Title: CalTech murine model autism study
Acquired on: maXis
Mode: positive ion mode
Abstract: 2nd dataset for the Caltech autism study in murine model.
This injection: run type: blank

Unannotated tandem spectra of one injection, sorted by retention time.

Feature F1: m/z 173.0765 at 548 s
128.1057 14
131.9250 11
133.9336 9
154.9660 5
155.1029 12
167.9703 11
173.0755 100

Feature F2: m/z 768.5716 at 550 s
85.0984 3
123.1129 4
125.0000 11
147.9846 4
184.0711 100
185.0735 14
204.0926 4
226.9572 3
229.0112 5
310.2755 4
341.3067 13
367.1762 3
407.0113 4
487.2869 4
579.5315 6
582.5387 4
585.5137 3
625.5163 4
626.5339 4
627.5310 29
628.5378 9
629.5459 8
630.5474 6
634.2874 5
673.4682 4
716.7874 4
745.9101 4
766.5478 5

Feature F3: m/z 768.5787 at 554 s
125.0006 3
126.0002 3
131.0803 3
137.1295 3
138.0551 3
146.9811 5
178.9998 3
183.0990 3
184.0729 100
185.0760 12
187.0696 3
215.0798 3
240.2454 4
341.2994 4
343.2703 3
445.7316 3
563.4983 3
577.5198 3
579.5327 4
585.4887 5
627.5328 23
628.5276 10
629.5486 11
630.5463 7
630.5858 6
723.5114 4
759.9080 3
766.5215 4

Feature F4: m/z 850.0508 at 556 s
146.9818 7
164.9284 7
184.0712 13
184.8894 13
203.1829 7
210.9332 14
245.9326 9
246.9224 7
256.2392 9
297.9747 7
319.9400 11
323.9030 9
354.0741 8
366.1246 8
415.2351 8
417.0519 8
506.4885 21
513.9734 7
542.2987 8
547.4737 8
563.9730 12
661.6198 8
675.9866 10
737.7930 9
808.0048 100
809.0032 12
834.4284 7
846.4714 11

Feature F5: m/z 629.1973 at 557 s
223.0631 36
225.0452 39
226.0403 12
227.0227 14
266.9964 22
268.9785 20
281.0529 13
283.0247 10
284.0310 11
285.0101 42
286.0025 22
297.0870 38
299.0645 39
300.0585 13
355.0716 76
356.0684 20
357.0669 22
359.0254 31
360.0297 11
371.1026 100
372.1034 35
373.0962 16
375.1049 11
429.1044 11
445.1258 31
447.1340 12
511.3363 12
627.5527 15

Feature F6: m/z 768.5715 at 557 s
86.0913 3
109.0990 3
124.9985 3
137.0502 2
143.0642 3
161.1193 3
184.0719 100
185.0793 8
195.0012 5
310.3174 3
341.3000 6
450.2394 3
460.2643 3
568.5743 3
577.4796 3
580.5233 3
585.4717 3
625.5187 3
627.5372 9
628.4324 3
629.4582 3
629.5556 9
630.5453 4
633.5201 3
710.4816 3
742.9807 2
766.5301 4
766.5713 5

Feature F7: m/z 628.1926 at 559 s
80.9507 12
200.8799 11
223.0594 44
225.0432 56
249.9989 16
264.2672 12
281.0489 24
283.0308 14
285.0098 35
297.0820 30
299.0605 91
300.0640 30
341.3055 18
355.0717 67
356.0705 23
357.0631 11
359.0226 23
361.0275 14
365.9187 11
371.0995 100
372.1098 31
373.0997 37
374.1224 18
445.1219 16
446.1090 23
474.6753 18
479.6614 10
625.3735 15

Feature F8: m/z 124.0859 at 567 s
95.0839 6
114.0391 6
116.9723 9
124.0849 100

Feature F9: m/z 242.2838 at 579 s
85.1015 11
116.0725 9
177.9559 10
242.2866 100

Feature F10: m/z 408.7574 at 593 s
130.9985 41
142.9973 47
155.9999 52
171.9932 52
176.9835 41
177.0115 41
180.1013 48
181.0242 52
184.0745 71
197.0716 60
199.0000 66
215.0347 41
231.0538 45
251.1203 53
258.0070 40
292.0105 52
293.1947 40
313.2115 100
339.1659 41
354.1906 45
355.2083 57
362.2358 45
363.1694 48
369.2005 45
387.2654 41
406.2620 41
406.3443 59
407.1454 55

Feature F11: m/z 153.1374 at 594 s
144.9628 11
153.1361 100

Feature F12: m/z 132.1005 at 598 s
86.0968 100
97.0150 7
100.0107 8
104.9459 6
111.0223 26
118.0212 11
118.9653 8
121.0230 20
121.9663 6
132.1009 79
